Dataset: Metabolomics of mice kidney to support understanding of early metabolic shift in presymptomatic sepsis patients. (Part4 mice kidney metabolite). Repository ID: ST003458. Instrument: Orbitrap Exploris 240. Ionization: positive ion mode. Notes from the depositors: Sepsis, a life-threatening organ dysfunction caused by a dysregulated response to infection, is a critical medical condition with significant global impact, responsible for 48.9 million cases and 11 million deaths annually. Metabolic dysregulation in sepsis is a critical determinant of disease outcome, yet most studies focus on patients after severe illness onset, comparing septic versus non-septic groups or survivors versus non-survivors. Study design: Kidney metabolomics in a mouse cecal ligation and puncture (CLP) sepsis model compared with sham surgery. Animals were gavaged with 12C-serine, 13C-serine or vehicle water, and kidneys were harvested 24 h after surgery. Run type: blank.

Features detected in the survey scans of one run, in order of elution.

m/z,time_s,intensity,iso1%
622.855,393,8.5e4,-
506.317,393,6.1e4,-
157.086,393,6.1e4,-
290.160,393,3.8e4,-
173.081,393,3.1e4,-
257.100,393,3.1e4,-
172.141,393,2.4e4,-
372.202,393,4.2e5,-
504.265,393,1.4e5,-
213.073,393,8.9e4,-
197.080,393,6.3e4,-
168.138,393,4.4e4,-
342.213,393,4.0e4,-
241.105,393,3.5e4,-
134.996,393,3.4e4,-
198.149,393,2.7e4,-
255.170,393,2.6e4,-
170.154,393,2.4e4,-
230.139,394,2.3e4,-
223.154,395,2.8e5,-
415.254,395,9.5e4,-
335.224,395,6.9e4,-
431.777,395,3.5e4,-
147.102,395,3.0e4,-
372.223,395,2.5e5,-
177.091,395,6.9e4,-
155.118,395,4.5e4,-
207.099,395,3.1e4,-
271.115,395,2.8e4,-
490.286,396,3.5e5,-
312.166,396,9.1e4,-
230.175,396,6.3e4,-
643.366,396,6.3e4,-
125.032,396,5.3e4,-
98.060,396,3.3e4,-
225.160,397,2.5e5,-
363.249,397,9.2e4,-
772.038,397,8.8e4,-
99.080,397,8.5e4,-
771.837,397,7.1e4,-
331.223,397,5.0e4,-
245.137,397,4.0e4,-
267.121,397,4.0e4,-
224.956,397,3.0e4,-
336.931,397,2.4e4,-
187.096,398,2.2e5,-
111.080,398,1.3e5,-
462.291,398,1.2e5,-
794.921,398,1.2e5,104
314.175,398,1.1e5,-
548.291,398,1.1e5,-
209.078,398,6.5e4,-
151.075,398,5.5e4,-
168.066,398,5.1e4,-
166.086,398,4.0e4,-
253.128,398,2.5e4,-
358.244,398,1.2e5,-
136.076,398,6.6e4,-
200.164,398,3.3e4,-
304.821,398,2.8e4,-
232.154,398,2.7e4,-
334.223,399,3.1e5,-
262.165,399,2.8e5,-
212.118,399,1.3e5,-
284.147,399,5.4e4,-
70.048,399,3.6e4,-
277.201,399,3.1e4,-
71.086,399,3.0e4,-
119.019,399,3.0e4,-
145.967,399,2.4e4,-
178.086,399,2.4e4,-
160.133,400,1.5e5,-
350.254,400,1.3e5,-
142.123,400,1.2e5,-
201.196,400,1.2e5,-
213.160,400,7.3e4,-
244.154,400,6.2e4,-
182.115,400,5.7e4,-
185.128,400,3.3e4,-
162.055,400,3.2e4,-
115.039,400,2.6e4,-
76.076,400,2.4e4,-
534.312,400,2.9e5,-
198.160,400,2.4e5,-
186.112,400,1.5e5,-
189.112,400,5.1e4,-
231.134,400,5.0e4,-
140.107,400,3.7e4,-
386.239,400,3.6e4,-
181.116,400,3.1e4,-
416.249,401,2.3e5,-
199.126,401,2.0e5,-
253.116,401,1.7e5,-
754.406,401,6.9e4,-
196.097,401,2.3e4,-
143.107,402,2.0e5,-
506.317,402,1.1e5,-
804.664,402,8.3e4,-
253.068,402,5.3e4,-
804.162,402,4.3e4,-
317.121,402,3.3e4,-
300.290,402,2.7e4,-
472.781,402,2.7e4,-
156.138,402,2.6e4,-
267.180,403,3.5e5,-
165.091,403,1.9e5,-
115.037,403,1.1e5,-
356.192,403,1.1e5,-
148.039,403,9.4e4,-
144.102,403,5.6e4,-
170.021,403,5.2e4,-
284.207,403,4.0e4,-
256.154,403,3.1e4,-
230.139,403,2.6e4,-
73.065,403,2.0e5,-
723.804,403,1.3e5,-
129.091,403,1.1e5,-
723.605,403,9.1e4,-
83.085,403,8.3e4,-
149.117,403,6.8e4,-
207.099,403,6.0e4,-
149.096,403,5.5e4,-
248.113,403,4.7e4,-
168.110,403,3.8e4,-
285.094,403,3.5e4,-
187.144,403,2.5e4,-
186.149,404,4.4e5,-
306.191,404,3.6e5,-
578.338,404,1.9e5,-
194.025,404,1.4e5,-
227.022,404,1.0e5,-
724.005,404,8.2e4,-
331.079,404,8.0e4,-
316.108,404,8.0e4,-
723.403,404,7.3e4,-
240.180,404,7.0e4,-
154.086,404,2.7e4,-
184.105,404,2.6e4,-
310.150,405,3.4e5,-
209.115,405,2.7e5,-
271.115,405,9.2e4,-
169.133,405,4.3e4,-
201.123,405,3.0e4,-
206.154,405,4.3e5,16
123.117,405,3.1e5,-
460.276,405,2.3e5,-
198.185,405,5.0e4,-
662.883,405,4.6e4,-
80.948,405,4.1e4,-
233.102,406,3.6e5,-
293.123,406,2.0e5,-
550.345,406,8.4e4,-
324.166,406,7.7e4,-
485.811,406,6.3e4,-
222.149,406,2.9e4,-
127.075,407,1.1e5,-
173.081,407,1.0e5,-
402.270,407,9.3e4,-
622.365,407,8.4e4,-
227.091,407,4.9e4,-
203.053,407,4.2e4,-
198.112,407,4.0e4,-
130.123,407,3.9e4,-
163.112,407,3.9e4,-
260.186,407,3.6e4,-
230.890,407,2.8e4,-
216.123,407,2.6e4,-
422.804,407,2.4e4,-
193.143,407,4.7e5,8
714.900,407,9.8e4,-
311.686,407,9.3e4,-
857.678,407,5.5e4,-
105.070,407,5.5e4,-
857.879,407,4.8e4,-
91.054,407,4.4e4,-
175.133,407,3.2e4,-
180.102,407,3.1e4,-
364.834,407,3.0e4,-
281.899,407,2.9e4,-
185.081,407,2.8e4,-
312.855,407,2.4e4,-
215.125,408,2.7e5,-
117.091,408,2.0e5,-
88.021,408,2.0e5,-
311.207,408,1.6e5,-
400.218,408,9.8e4,-
139.123,408,7.0e4,-
188.093,409,2.1e5,-
328.233,409,1.6e5,-
283.152,409,7.7e4,-
192.102,409,4.6e4,-
253.105,409,4.1e4,-
153.127,409,3.6e4,-
285.132,409,3.0e4,-
199.133,409,2.7e4,-
504.302,409,1.7e5,-
350.217,409,1.6e5,-
143.070,409,1.5e5,-
342.212,409,1.0e5,-
131.052,409,9.2e4,-
85.028,409,2.9e4,-
125.096,410,2.4e5,-
152.107,410,2.1e5,-
202.144,410,2.1e5,-
304.696,410,1.9e5,-
135.080,410,1.6e5,-
296.183,410,1.6e5,-
124.112,410,7.6e4,-
184.133,410,7.4e4,-
241.143,410,4.4e4,-
216.086,410,3.8e4,-
198.149,410,3.8e4,-
251.126,410,3.7e4,-
232.154,411,3.2e5,-
153.091,411,2.8e5,-
214.144,411,2.2e5,-
832.712,411,1.5e5,-
142.123,411,1.5e5,-
832.961,411,1.2e5,-
203.128,411,1.1e5,-
182.118,411,8.0e4,-
446.296,411,7.4e4,-
97.101,411,7.2e4,-
231.123,411,7.2e4,-
254.138,411,5.5e4,-
168.102,411,4.6e4,-
795.065,411,1.6e5,-
795.317,411,1.4e5,-
794.940,411,1.3e5,-
154.123,411,1.3e5,-
706.949,411,1.1e5,-
246.862,411,4.9e4,-
281.912,411,4.9e4,-
75.044,411,4.8e4,-
366.865,411,4.4e4,-
237.110,411,4.2e4,-
109.101,412,4.2e5,-
335.223,412,2.3e5,-
187.133,412,1.4e5,-
318.196,412,1.4e5,-
364.226,412,1.3e5,-
210.089,412,1.2e5,-
242.115,412,1.1e5,-
908.502,412,8.7e4,-
720.241,412,8.5e4,-
908.789,412,8.0e4,-
119.085,412,7.6e4,-
98.079,412,4.6e4,-
326.709,413,3.7e5,-
548.328,413,1.7e5,-
372.259,413,1.6e5,-
878.738,413,1.5e5,-
780.990,413,1.4e5,168
781.545,413,1.4e5,-
718.724,413,1.2e5,-
287.148,413,1.0e5,-
255.120,413,9.7e4,-
67.054,413,5.6e4,-
710.419,413,5.2e4,-
279.159,413,3.7e4,-
781.212,413,2.8e5,-
781.100,413,2.2e5,132
703.191,413,1.9e5,-
878.988,413,1.8e5,-
878.862,413,1.6e5,-
878.612,413,7.8e4,130
113.071,413,5.2e4,-
241.068,414,4.4e5,-
140.107,414,4.0e5,-
95.085,414,3.8e5,-
283.106,414,2.5e5,-
703.292,414,1.7e5,-
112.112,414,1.5e5,-
127.112,414,9.9e4,-
163.039,414,4.3e4,-
83.049,414,4.1e4,-
696.438,415,4.5e5,41
348.723,415,4.1e5,37
357.236,415,4.0e5,-
237.170,415,1.4e5,-
111.044,415,6.3e4,-
181.085,415,4.8e4,-
180.102,415,4.5e4,-
784.753,415,2.7e5,-
785.422,415,2.4e5,-
173.081,415,1.8e5,-
234.134,415,1.0e5,-
882.443,415,8.9e4,-
836.425,415,6.4e4,-
239.089,415,5.6e4,-
133.959,415,4.0e4,-
370.736,417,3.3e5,-
298.163,417,2.6e5,-
740.464,417,2.4e5,-
759.422,417,1.5e5,-
201.112,417,1.4e5,-
258.170,417,1.3e5,-
416.286,417,1.3e5,-
223.094,417,7.8e4,-
882.496,417,6.9e4,-
228.232,417,4.8e4,-
454.767,417,4.5e4,-
294.179,417,4.7e5,-
227.175,417,4.2e5,-
115.075,417,3.3e5,-
272.197,417,2.7e5,-
182.190,417,2.4e5,-
199.094,417,1.8e5,-
177.112,417,1.1e5,-
198.149,417,7.4e4,-
460.780,417,6.4e4,-
210.149,417,5.4e4,-
933.468,418,4.6e5,28
453.344,418,3.7e5,-
933.230,418,3.3e5,-
933.172,418,2.7e5,-
933.643,418,2.2e5,72
936.577,418,1.8e5,-
936.521,418,1.8e5,-
936.817,418,1.6e5,-
934.758,418,1.5e5,-
937.752,418,1.4e5,-
430.265,418,1.3e5,-
934.818,418,1.2e5,-
213.146,418,1.1e5,-
937.991,418,9.3e4,-
936.341,418,9.0e4,-
151.075,418,8.8e4,-
216.100,418,7.0e4,-
166.086,418,5.3e4,-
209.078,418,5.1e4,-
933.526,419,4.5e5,34
933.349,419,4.5e5,-
933.289,419,3.8e5,-
933.585,419,2.9e5,-
392.749,419,2.0e5,-
933.703,419,1.6e5,71
281.196,419,1.4e5,-
933.111,419,1.3e5,-
881.718,419,1.0e5,-
936.402,419,1.0e5,-
784.491,419,9.9e4,-
933.820,419,9.5e4,-
936.756,419,8.3e4,-
298.877,419,7.7e4,-
937.872,419,7.7e4,-
248.900,419,7.2e4,-
939.574,419,6.1e4,-
119.959,419,2.0e5,-
134.959,419,9.8e4,-
935.876,419,7.9e4,-
121.954,419,7.4e4,-
149.096,419,5.0e4,-
175.036,419,4.9e4,-
136.990,419,4.8e4,-
299.110,420,2.2e5,-
242.223,420,1.8e5,-
452.278,420,1.1e5,-
460.312,420,9.0e4,-
155.070,420,7.9e4,-
448.291,420,4.8e4,-
195.099,421,3.0e5,-
277.128,421,3.0e5,-
252.207,421,2.9e5,-
240.121,421,2.3e5,-
294.155,421,1.8e5,-
197.078,421,1.2e5,-
157.086,421,1.1e5,-
175.096,421,9.5e4,-
117.070,421,8.8e4,-
352.160,421,6.7e4,-
203.127,421,6.1e4,-
218.139,421,5.5e4,-
237.110,421,3.3e4,-
294.215,421,3.3e5,-
227.212,421,3.0e5,-
756.451,421,2.0e5,-
116.107,421,1.7e5,-
209.041,421,1.6e5,-
253.105,421,4.3e4,-
212.176,422,3.3e5,-
266.223,422,2.6e5,-
778.766,422,1.5e5,-
143.118,422,1.0e5,-
83.060,422,1.0e5,-
231.159,422,8.5e4,-
249.170,422,8.3e4,-
190.077,422,7.1e4,-
244.154,422,5.6e4,-
168.102,422,4.1e4,-
196.126,422,4.0e4,-
213.110,423,1.6e5,-
181.085,423,1.1e5,-
271.115,423,9.7e4,-
159.102,423,6.7e4,-
251.126,423,6.4e4,-
103.050,423,4.9e4,-
271.152,423,4.7e4,-
141.091,423,2.2e5,-
158.118,423,1.9e5,-
